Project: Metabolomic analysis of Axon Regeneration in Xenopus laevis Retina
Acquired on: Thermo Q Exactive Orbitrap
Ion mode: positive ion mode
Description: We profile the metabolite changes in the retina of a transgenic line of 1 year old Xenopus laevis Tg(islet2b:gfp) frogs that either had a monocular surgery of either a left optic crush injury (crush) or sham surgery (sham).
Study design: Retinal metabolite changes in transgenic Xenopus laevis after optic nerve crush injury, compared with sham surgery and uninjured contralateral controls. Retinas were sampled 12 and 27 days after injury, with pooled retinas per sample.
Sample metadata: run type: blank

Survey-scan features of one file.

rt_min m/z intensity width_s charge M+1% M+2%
10.17 326.2532 4.3e4 7 1 15 -
10.17 291.2161 2.5e4 7 1 16 -
10.21 83.0609 7.1e4 2 - - -
10.21 104.1073 3.3e4 2 - - -
10.21 79.9903 3.2e4 2 - - -
10.21 90.0918 2.5e4 5 - - -
10.22 102.1281 7.2e4 5 - - -
10.22 103.1233 2.6e4 3 - - -
10.25 74.0970 5.5e5 2 1 7 -
10.25 222.1697 1.8e5 2 1 12 -
10.25 250.2009 1.1e5 5 - - -
10.25 251.1849 9.4e4 5 1 14 -
10.25 268.2114 6.7e4 5 1 12 -
10.25 196.2058 5.9e4 5 - - -
10.25 129.1386 5.5e4 3 - - -
10.25 182.1902 5.5e4 5 - - -
10.25 204.2199 4.3e4 5 1 10 -
10.25 125.1074 4.0e4 5 1 9 -
10.25 224.1853 3.3e4 5 - - -
10.25 213.1095 2.1e4 5 - - -
10.26 204.2262 3.3e5 5 1 4 -
10.26 208.0391 2.1e5 3 1 8 -
10.26 305.1477 2.0e5 2 1 11 39
10.26 331.2085 1.9e5 5 1 17 -
10.26 167.0126 1.3e5 3 - - -
10.26 215.1252 1.1e5 5 1 8 -
10.26 263.0885 9.1e4 5 1 18 5
10.26 227.0336 8.8e4 3 1 10 -
10.26 319.1633 7.9e4 3 1 15 39
10.26 255.1563 7.8e4 4 1 14 -
10.26 127.1230 7.6e4 3 1 7 -
10.26 284.3307 6.4e4 5 1 23 -
10.26 296.9702 6.3e4 3 1 8 -
10.26 181.0282 5.6e4 3 - - -
10.26 353.1448 5.6e4 5 - - -
10.26 217.1044 5.6e4 4 1 11 -
10.26 222.0547 5.2e4 3 - - -
10.26 314.2013 5.0e4 5 - - -
10.26 271.1511 4.3e4 5 - - -
10.26 227.1250 4.1e4 4 1 12 -
